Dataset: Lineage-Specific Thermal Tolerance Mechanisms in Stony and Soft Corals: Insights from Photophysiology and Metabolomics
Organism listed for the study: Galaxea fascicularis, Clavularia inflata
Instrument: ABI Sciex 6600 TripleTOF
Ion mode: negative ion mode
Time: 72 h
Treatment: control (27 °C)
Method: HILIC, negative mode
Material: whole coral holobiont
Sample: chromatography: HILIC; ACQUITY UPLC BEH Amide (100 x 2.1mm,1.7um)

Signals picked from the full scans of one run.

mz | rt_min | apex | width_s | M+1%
411.235 | 1.31 | 4.8e3 | 9 | -
175.007 | 1.31 | 4.3e3 | 9 | -
141.019 | 1.31 | 4.1e3 | 20 | -
243.044 | 1.31 | 2.5e3 | 4 | -
214.071 | 1.32 | 1.6e4 | 18 | -
265.097 | 1.32 | 8.3e3 | 11 | -
80.965 | 1.32 | 4.7e3 | 22 | -
735.432 | 1.32 | 4.6e3 | 13 | -
549.363 | 1.32 | 3.6e3 | 7 | -
369.080 | 1.32 | 3.4e3 | 13 | -
339.119 | 1.32 | 3.0e3 | 3 | -
224.074 | 1.32 | 2.8e3 | 6 | -
267.061 | 1.34 | 2.1e4 | 30 | -
344.061 | 1.34 | 2.1e4 | 38 | -
523.283 | 1.34 | 1.7e4 | 13 | -
138.055 | 1.34 | 8.9e3 | 27 | -
218.012 | 1.34 | 6.8e3 | 11 | -
115.076 | 1.34 | 3.0e3 | 3 | -
580.321 | 1.35 | 1.5e4 | 15 | 39
262.038 | 1.35 | 4.0e3 | 7 | -
281.071 | 1.35 | 3.7e3 | 13 | -
827.595 | 1.35 | 3.3e3 | 5 | -
286.091 | 1.35 | 3.0e3 | 16 | -
389.095 | 1.35 | 3.0e3 | 9 | -
76.970 | 1.35 | 2.8e3 | 11 | -
448.121 | 1.35 | 2.7e3 | 5 | -
235.047 | 1.35 | 2.6e3 | 7 | -
197.080 | 1.36 | 1.3e4 | 9 | -
747.513 | 1.36 | 7.7e3 | 12 | -
442.143 | 1.36 | 6.9e3 | 7 | -
233.154 | 1.36 | 5.9e3 | 95 | -
270.080 | 1.36 | 3.8e3 | 15 | -
174.041 | 1.36 | 3.6e3 | 16 | -
99.008 | 1.36 | 3.0e3 | 23 | -
914.575 | 1.37 | 1.2e4 | 7 | 58
392.209 | 1.37 | 1.1e4 | 19 | -
361.236 | 1.37 | 4.9e3 | 13 | -
1074.564 | 1.37 | 3.6e3 | 11 | -
830.574 | 1.37 | 3.4e3 | 5 | -
637.180 | 1.37 | 3.3e3 | 4 | -
